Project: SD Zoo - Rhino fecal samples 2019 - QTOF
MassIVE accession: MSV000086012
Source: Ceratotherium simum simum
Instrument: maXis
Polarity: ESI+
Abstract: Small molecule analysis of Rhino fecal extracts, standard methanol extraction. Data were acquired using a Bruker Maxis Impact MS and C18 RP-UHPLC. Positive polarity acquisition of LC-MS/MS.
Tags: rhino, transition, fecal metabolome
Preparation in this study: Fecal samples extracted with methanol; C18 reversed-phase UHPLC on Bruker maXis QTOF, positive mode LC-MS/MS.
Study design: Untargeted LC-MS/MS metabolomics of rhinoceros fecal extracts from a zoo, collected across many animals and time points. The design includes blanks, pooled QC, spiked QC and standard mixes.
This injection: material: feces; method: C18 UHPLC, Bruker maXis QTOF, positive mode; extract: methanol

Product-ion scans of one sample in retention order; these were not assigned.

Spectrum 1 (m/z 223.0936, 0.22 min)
mz,intensity
84.9608,15
108.9619,19
110.9603,18
126.9724,42
134.9995,15
136.9322,13
138.9724,19
144.9844,34
154.9687,17
162.9939,100
163.9947,29
164.9927,25
172.9777,16
190.9877,49
191.9894,14
192.9874,14
200.9721,15
218.9826,35

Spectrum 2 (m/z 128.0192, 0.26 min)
mz,intensity
84.9599,32
86.9934,4
104.9870,5
118.9203,100

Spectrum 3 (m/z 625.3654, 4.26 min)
mz,intensity
393.9716,3
413.9818,3
455.9905,3
475.9940,5
477.9883,6
540.0054,16
558.0154,4
622.0288,100
623.0316,24

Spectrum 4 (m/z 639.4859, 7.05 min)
mz,intensity
123.0436,6
137.0568,5
239.0961,4
267.1198,5
321.2083,19
325.1607,5
339.2217,76
340.2221,9
341.2098,5
343.2128,5
357.2311,100
358.2359,18
359.2300,9
375.2426,48
376.2437,14
619.4593,4
637.3447,5
639.4861,30

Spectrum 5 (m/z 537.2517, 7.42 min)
mz,intensity
237.1139,2
265.1387,2
295.1530,3
340.3204,6
341.3233,3
408.2270,4
440.2220,2
449.2275,2
464.2220,29
465.2248,11
477.2256,5
478.2407,3
481.2655,3
509.2595,6
510.2540,2
519.2390,2
535.3459,2
537.2488,100

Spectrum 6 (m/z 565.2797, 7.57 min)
mz,intensity
123.0404,7
157.0149,4
181.0837,4
209.0829,7
237.1083,5
267.0874,4
271.1093,7
279.1221,5
293.1362,5
506.2757,5
537.2599,5
550.2542,5
563.2296,6
563.3288,6
563.3817,4
565.2818,100

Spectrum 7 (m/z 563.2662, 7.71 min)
mz,intensity
165.0551,1
249.1782,1
293.1289,1
333.1338,1
446.2550,1
503.2346,1
504.2575,4
505.2285,1
505.2635,2
533.3094,1
561.2855,1
561.3518,1
561.4061,2
563.2653,100

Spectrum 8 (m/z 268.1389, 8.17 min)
mz,intensity
189.0920,17
194.0843,23
195.0923,56
196.1023,21
197.1066,29
202.1007,79
203.1072,33
209.1068,92
210.1131,25
211.1201,21
216.0984,72
217.1217,23
218.1320,17
223.1057,27
224.1129,33
230.1107,12
238.1273,100
239.1280,13

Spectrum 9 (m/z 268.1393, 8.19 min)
mz,intensity
189.0947,12
194.0836,9
195.0925,27
196.0996,14
197.1079,17
201.0947,9
202.0989,60
203.1061,25
204.1129,13
209.1076,64
210.1146,28
216.0987,27
217.1186,23
218.1306,8
223.1050,26
224.1119,28
231.1331,13
238.1279,100

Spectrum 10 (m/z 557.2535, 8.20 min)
mz,intensity
123.0410,9
179.0692,6
181.0837,7
195.0981,8
197.0778,5
237.1102,10
253.1024,6
301.2095,6
311.1431,7
351.1802,6
513.2624,29
514.2637,7
539.1362,5
539.2465,100
540.2420,32
541.2502,12
555.2915,7
557.2524,78

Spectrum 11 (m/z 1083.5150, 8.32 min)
mz,intensity
535.2710,100
536.2735,39
537.2775,12
538.2896,3

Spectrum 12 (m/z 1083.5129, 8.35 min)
mz,intensity
535.2698,100
536.2746,43
537.2832,22
538.2906,5

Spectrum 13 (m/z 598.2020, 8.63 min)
mz,intensity
123.0407,7
137.0573,6
181.0846,9
209.0790,10
223.0961,8
235.1275,8
237.1073,8
251.1265,6
311.1519,8
496.1657,6
552.1945,15
569.1652,11
570.1992,20
571.1877,6
572.2023,9
595.3048,6
595.5472,8
598.2016,100

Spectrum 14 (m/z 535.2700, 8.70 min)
mz,intensity
123.0425,2
179.0656,1
181.0845,1
195.0989,1
221.1178,1
237.1083,2
249.1053,2
251.1217,2
447.2189,2
463.2862,3
476.2563,6
477.2618,2
507.2812,4
508.2834,1
520.2399,2
533.2578,3
533.3555,2
535.2717,100

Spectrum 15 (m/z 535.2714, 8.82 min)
mz,intensity
123.0421,3
137.0562,1
179.0681,1
181.0838,1
195.0983,1
197.0767,2
209.0777,1
237.1116,1
461.2311,1
462.2420,2
463.2830,2
476.2577,3
477.2617,1
506.2339,1
507.2747,3
533.2681,2
533.3997,1
535.2704,100

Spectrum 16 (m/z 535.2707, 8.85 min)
mz,intensity
123.0421,3
137.0572,2
179.0688,1
181.0836,1
197.0794,3
255.1213,1
462.2417,1
463.2891,3
464.2885,1
476.2594,3
477.2570,2
506.2357,1
507.2779,3
508.2739,1
509.2849,1
533.2552,2
533.4084,1
535.2713,100

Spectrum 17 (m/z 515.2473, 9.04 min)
mz,intensity
121.0637,30
123.0415,80
137.0569,68
179.0691,30
181.0833,75
193.0833,34
197.0784,55
209.0796,59
211.0941,54
235.1272,32
237.1115,100
251.1260,34
255.1224,37
267.1218,34
295.1502,50
353.1906,27
385.1846,27
513.2673,61

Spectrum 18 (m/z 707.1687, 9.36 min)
mz,intensity
181.0820,3
197.0747,3
209.0757,3
223.0630,3
237.1060,2
251.1258,2
299.0655,4
301.0593,3
355.0685,3
356.0717,3
357.0678,3
369.1857,2
401.3003,6
431.0902,3
703.5265,2
705.3832,3
705.5247,2
707.1674,100

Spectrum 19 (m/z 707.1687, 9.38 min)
mz,intensity
123.0432,4
179.1096,3
195.0973,6
197.0788,6
237.1092,4
267.1208,3
309.1697,5
311.1474,3
349.1644,4
355.0671,6
356.0681,3
357.0660,6
358.0716,4
367.1732,3
401.2974,7
705.3815,4
705.5178,5
707.1668,100

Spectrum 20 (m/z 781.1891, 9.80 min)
mz,intensity
123.0423,6
181.0849,4
211.0951,3
223.0628,5
237.1098,9
295.1526,3
299.0653,5
355.0723,8
356.0734,7
357.0660,9
359.0315,5
361.0289,3
367.1704,3
423.1997,3
429.3284,7
777.5414,3
779.5564,4
781.1878,100

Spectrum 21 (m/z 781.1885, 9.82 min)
mz,intensity
123.0430,10
181.0827,4
197.0771,6
223.0651,4
237.1095,6
251.1266,4
295.1509,5
300.0595,5
301.0611,4
311.1468,4
343.0180,4
355.0680,5
356.0686,6
357.0685,8
359.0251,4
429.3303,6
779.5535,5
781.1877,100

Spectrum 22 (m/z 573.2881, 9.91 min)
mz,intensity
123.0423,100
137.0575,79
179.0670,34
181.0849,51
195.0997,40
197.0772,46
235.1310,29
237.1085,99
251.1272,32
253.1397,28
255.1197,29
267.1184,35
282.2795,58
295.1532,42
311.1459,39
429.3295,29
571.4266,27
573.2872,32

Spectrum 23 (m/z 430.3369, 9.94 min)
mz,intensity
99.0437,7
107.0872,8
123.0421,20
137.0967,8
149.0945,19
163.1103,18
165.0914,73
166.0924,12
167.0711,12
177.0917,26
179.0687,8
179.1068,16
181.0884,9
191.1019,8
197.0809,15
219.1349,8
267.1188,8
430.3350,100

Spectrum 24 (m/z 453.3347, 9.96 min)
mz,intensity
123.0422,13
137.0563,8
179.0663,6
179.1051,5
181.0856,10
187.0368,100
188.0392,9
193.0840,10
195.1004,8
209.0789,15
223.0935,7
237.1112,15
251.1256,6
267.1208,9
295.1535,12
451.1891,7
451.2542,8
453.3336,11

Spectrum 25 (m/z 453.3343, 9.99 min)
mz,intensity
121.0627,7
123.0409,24
179.0704,13
181.0828,10
187.0370,100
188.0410,9
193.0838,8
195.0997,9
205.0472,7
209.0779,12
221.1158,9
223.0979,8
237.1083,23
251.0871,9
267.1196,18
451.2276,12
451.2806,8
453.3326,10

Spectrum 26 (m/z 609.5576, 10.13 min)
mz,intensity
84.0813,68
123.0417,43
129.1016,31
147.1128,20
209.0794,22
237.1089,43
308.2959,54
322.3072,38
323.1477,33
371.3241,71
385.3424,69
386.3471,24
441.3298,36
443.3474,100
606.4696,28
607.4693,24
607.5189,26
609.5554,21

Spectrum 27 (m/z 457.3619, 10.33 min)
mz,intensity
123.0415,17
137.0580,7
179.0667,5
181.0835,10
193.0822,5
195.0990,6
197.0786,11
211.0956,4
237.1099,12
253.1039,4
255.1203,5
267.1198,5
269.1360,4
295.1517,5
311.1435,4
455.2244,6
455.2664,4
457.3623,100

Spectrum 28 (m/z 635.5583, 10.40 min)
mz,intensity
123.0423,5
137.0577,4
179.0677,4
197.0807,4
237.1087,4
253.1044,3
253.1416,3
295.1504,4
323.1443,4
329.1556,4
349.2738,6
351.2868,44
352.2883,10
632.5289,5
633.3394,3
633.4445,4
633.5390,13
635.5590,100

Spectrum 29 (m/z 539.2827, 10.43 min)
mz,intensity
123.0412,77
137.0578,27
179.0682,28
181.0855,56
193.0851,23
195.0990,35
209.0784,43
221.1137,21
235.1300,34
237.1104,100
251.1230,38
253.1037,19
295.1572,24
311.1473,20
351.1788,26
353.1913,19
537.2748,49
539.2786,35

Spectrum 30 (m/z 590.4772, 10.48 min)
mz,intensity
123.0418,11
137.0564,4
179.0692,4
181.0865,5
195.0983,5
197.0785,5
209.0813,3
211.0926,4
237.1098,6
251.1261,3
295.1525,5
311.1499,3
323.1484,4
348.2518,10
457.3639,9
587.4882,6
588.4655,6
590.4773,100

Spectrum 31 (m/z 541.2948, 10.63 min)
mz,intensity
123.0416,78
137.0570,46
179.0678,39
181.0830,49
193.0844,35
195.0984,42
235.1311,46
237.1100,100
242.2470,36
278.2858,34
293.1382,38
295.1523,55
296.2946,57
351.1766,33
471.3771,98
521.5115,42
539.2817,41
541.3026,40

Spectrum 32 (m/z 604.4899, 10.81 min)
mz,intensity
123.0433,13
137.0575,10
179.0693,7
181.0829,8
193.0813,8
197.0777,8
209.0786,6
235.1303,5
237.1103,8
239.1264,6
267.1220,6
269.1351,6
295.1528,11
309.1294,5
323.1432,7
329.1557,7
348.2502,7
604.4921,100

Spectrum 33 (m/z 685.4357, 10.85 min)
mz,intensity
123.0418,2
137.0589,1
181.0843,1
183.0611,1
195.0996,2
197.0784,1
209.0795,1
237.1078,2
255.1203,1
267.1223,1
295.1506,1
311.1457,1
323.1412,1
325.1642,1
341.1594,1
369.1909,1
381.1844,2
685.4364,100

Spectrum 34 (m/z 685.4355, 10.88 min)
mz,intensity
237.1100,1
685.4358,100

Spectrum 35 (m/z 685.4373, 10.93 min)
mz,intensity
685.4366,100

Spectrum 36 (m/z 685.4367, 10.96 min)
mz,intensity
685.4366,100

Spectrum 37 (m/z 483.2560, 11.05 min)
mz,intensity
123.0422,100
179.0679,26
181.0825,28
193.0824,24
195.1005,38
197.0788,27
223.0932,21
235.1302,21
237.1110,93
251.1263,42
277.1403,29
279.1192,22
295.1508,49
309.1672,22
351.1767,29
481.2422,32
481.2740,39
483.2533,36

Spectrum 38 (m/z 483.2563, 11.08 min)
mz,intensity
123.0424,58
163.0717,20
177.0891,23
179.0679,32
181.0829,59
193.0837,24
195.1003,26
209.0800,27
223.0945,32
235.1309,32
237.1100,100
293.1360,26
295.1528,61
309.1696,20
351.1811,20
481.2425,22
481.2761,31
483.2594,20

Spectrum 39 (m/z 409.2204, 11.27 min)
mz,intensity
123.0418,35
137.0576,22
177.0856,22
179.0680,54
179.1062,31
181.0825,34
195.0990,32
209.0757,27
223.0938,27
235.0932,23
237.1090,100
238.1118,20
251.1243,19
291.1559,26
295.1492,27
351.1780,60
407.2062,37
409.2179,62

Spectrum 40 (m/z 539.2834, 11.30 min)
mz,intensity
123.0423,23
179.0665,10
181.0837,10
195.0992,13
209.0796,15
235.1305,13
237.1104,27
251.1273,15
281.2962,20
282.2793,100
283.2798,16
293.1390,11
295.1534,23
299.3051,21
309.1668,10
537.2730,16
537.2969,16
539.2911,13

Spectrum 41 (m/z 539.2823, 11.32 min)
mz,intensity
123.0421,18
181.0840,14
195.0991,11
209.0782,11
235.1313,14
237.1097,31
251.1270,12
253.1043,9
281.2967,17
282.2803,100
283.2808,24
293.1350,11
295.1557,16
299.3052,18
309.1677,11
537.2615,18
537.3011,11
539.2895,12

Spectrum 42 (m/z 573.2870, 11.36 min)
mz,intensity
123.0419,100
137.0589,32
165.0537,15
181.0838,53
195.1001,29
197.0779,25
209.0784,18
211.0909,18
237.1092,56
251.1261,25
269.1361,18
295.1509,41
311.1486,30
313.1636,18
323.1480,18
329.1617,17
385.1895,17
571.3110,24

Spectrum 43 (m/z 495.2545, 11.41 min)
mz,intensity
123.0419,72
158.9645,22
163.0724,28
177.0906,24
179.0694,37
181.0853,41
193.0826,53
195.1009,28
209.0809,31
223.0943,31
235.1301,33
237.1088,100
251.1255,28
267.1195,24
295.1530,34
307.1502,23
493.2360,28
495.2598,39

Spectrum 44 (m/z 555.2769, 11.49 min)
mz,intensity
123.0429,100
137.0579,43
177.0871,37
179.0682,42
179.1050,39
181.0833,55
193.0842,48
195.0985,54
197.0785,62
209.0770,37
211.0942,44
223.0950,40
237.1093,85
251.1264,48
295.1509,80
311.1473,48
553.2974,66
553.5463,38

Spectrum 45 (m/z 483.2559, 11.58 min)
mz,intensity
123.0432,59
137.0581,38
179.0682,38
181.0843,39
193.0841,26
195.0996,37
197.0798,18
209.0793,33
223.0925,35
235.1296,35
237.1100,100
251.1275,27
253.1419,26
255.1213,19
295.1521,60
353.1930,19
481.2653,37
483.2541,45

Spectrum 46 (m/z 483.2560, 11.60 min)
mz,intensity
123.0417,60
179.0681,35
179.1051,20
181.0845,50
193.0832,28
195.0986,39
197.0775,19
209.0783,36
223.0928,31
235.1300,26
237.1109,100
249.1091,19
251.1265,31
293.1363,28
295.1525,70
351.1742,20
481.2703,24
483.2609,29

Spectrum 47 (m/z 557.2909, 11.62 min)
mz,intensity
123.0419,94
137.0566,43
158.9617,37
181.0839,75
193.0835,65
195.1006,54
197.0777,57
209.0795,41
235.1308,39
237.1103,100
251.1284,53
295.1503,78
307.1541,39
311.1433,56
325.1621,31
555.2797,36
555.3083,44
555.4380,32

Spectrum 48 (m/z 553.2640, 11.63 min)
mz,intensity
123.0416,23
137.0556,6
179.0681,10
181.0831,15
193.0832,14
195.0986,12
209.0790,8
223.0949,7
235.1310,7
237.1104,19
251.1245,11
253.1389,7
295.1495,10
307.1497,6
550.6284,100
551.2739,8
551.3541,8
551.6332,41
